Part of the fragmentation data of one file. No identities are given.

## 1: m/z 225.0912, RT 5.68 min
101.950 ; intensité 1212
105.034 ; intensité 1930
160.987 ; intensité 1597
165.070 ; intensité 2766
197.096 ; intensité 10000
225.091 ; intensité 4424

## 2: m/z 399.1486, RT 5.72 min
197.096 ; intensité 101
225.091 ; intensité 224
376.070 ; intensité 155
399.149 ; intensité 10000

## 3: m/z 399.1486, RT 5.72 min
399.149 ; intensité 10000

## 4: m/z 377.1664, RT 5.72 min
55.018 ; intensité 392
115.054 ; intensité 922
117.070 ; intensité 352
133.065 ; intensité 925
157.101 ; intensité 1004
193.101 ; intensité 1559
203.062 ; intensité 437
219.057 ; intensité 644
257.073 ; intensité 8491
359.156 ; intensité 1144
377.167 ; intensité 10000

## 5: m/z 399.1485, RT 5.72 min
197.096 ; intensité 98
225.091 ; intensité 204
376.071 ; intensité 117
399.148 ; intensité 10000

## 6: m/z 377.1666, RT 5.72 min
55.018 ; intensité 430
115.054 ; intensité 1021
117.070 ; intensité 442
133.065 ; intensité 955
157.101 ; intensité 972
193.101 ; intensité 1652
203.062 ; intensité 482
219.057 ; intensité 701
257.073 ; intensité 9404
359.156 ; intensité 1231
377.167 ; intensité 10000

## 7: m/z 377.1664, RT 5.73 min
377.167 ; intensité 10000

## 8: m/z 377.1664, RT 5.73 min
55.018 ; intensité 493
115.054 ; intensité 1113
117.070 ; intensité 459
133.065 ; intensité 991
157.101 ; intensité 1062
193.101 ; intensité 1764
203.062 ; intensité 444
219.057 ; intensité 696
257.073 ; intensité 9565
359.156 ; intensité 1302
377.167 ; intensité 10000

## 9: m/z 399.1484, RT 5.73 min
197.095 ; intensité 101
225.091 ; intensité 301
376.070 ; intensité 206
399.148 ; intensité 10000

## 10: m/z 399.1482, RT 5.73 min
399.148 ; intensité 10000

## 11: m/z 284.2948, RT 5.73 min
69.070 ; intensité 241
81.070 ; intensité 332
95.086 ; intensité 342
109.101 ; intensité 217
266.284 ; intensité 849
284.295 ; intensité 10000

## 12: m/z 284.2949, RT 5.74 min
284.295 ; intensité 10000

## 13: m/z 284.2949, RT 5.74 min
69.070 ; intensité 217
70.065 ; intensité 203
81.070 ; intensité 320
83.086 ; intensité 234
95.086 ; intensité 334
109.101 ; intensité 215
266.284 ; intensité 878
284.295 ; intensité 10000

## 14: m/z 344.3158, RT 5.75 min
60.045 ; intensité 5088
72.044 ; intensité 10000
90.055 ; intensité 3235
344.316 ; intensité 9902

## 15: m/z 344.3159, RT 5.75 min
60.045 ; intensité 4412
72.044 ; intensité 10000
90.055 ; intensité 3228
344.316 ; intensité 7612

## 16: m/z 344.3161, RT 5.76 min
60.045 ; intensité 4202
72.045 ; intensité 10000
88.076 ; intensité 843
90.055 ; intensité 3127
300.290 ; intensité 887
344.316 ; intensité 6699

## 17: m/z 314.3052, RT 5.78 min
60.045 ; intensité 468
268.300 ; intensité 345
284.295 ; intensité 1149
296.295 ; intensité 1003
314.305 ; intensité 10000

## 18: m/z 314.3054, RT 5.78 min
60.045 ; intensité 357
268.300 ; intensité 322
284.295 ; intensité 1252
296.295 ; intensité 1008
314.305 ; intensité 10000

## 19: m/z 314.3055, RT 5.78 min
314.306 ; intensité 10000

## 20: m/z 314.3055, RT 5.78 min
56.050 ; intensité 253
57.070 ; intensité 259
60.045 ; intensité 433
71.086 ; intensité 225
95.086 ; intensité 220
268.300 ; intensité 361
284.295 ; intensité 1138
296.295 ; intensité 1019
314.306 ; intensité 10000

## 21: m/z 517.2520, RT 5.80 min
88.039 ; intensité 311
373.210 ; intensité 1068
445.231 ; intensité 1140
517.252 ; intensité 10000

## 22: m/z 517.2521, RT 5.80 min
88.039 ; intensité 290
373.210 ; intensité 1106
445.231 ; intensité 1204
517.253 ; intensité 10000

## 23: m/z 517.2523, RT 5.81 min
88.039 ; intensité 299
373.210 ; intensité 1091
445.231 ; intensité 1226
517.253 ; intensité 10000

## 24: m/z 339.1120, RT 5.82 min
147.081 ; intensité 3308
339.112 ; intensité 10000

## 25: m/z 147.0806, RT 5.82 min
91.054 ; intensité 1272
119.086 ; intensité 10000
124.015 ; intensité 5796
147.081 ; intensité 8560

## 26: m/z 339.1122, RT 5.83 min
339.112 ; intensité 10000

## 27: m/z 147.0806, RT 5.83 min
91.054 ; intensité 1172
119.086 ; intensité 10000
124.015 ; intensité 7437
147.081 ; intensité 8066

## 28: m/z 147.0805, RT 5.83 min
91.054 ; intensité 1205
119.086 ; intensité 10000
124.015 ; intensité 7334
147.081 ; intensité 8276

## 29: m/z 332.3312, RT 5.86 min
58.065 ; intensité 962
91.054 ; intensité 2369
240.269 ; intensité 1105
332.331 ; intensité 10000

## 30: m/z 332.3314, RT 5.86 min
58.065 ; intensité 1011
91.054 ; intensité 2321
240.269 ; intensité 1108
332.331 ; intensité 10000
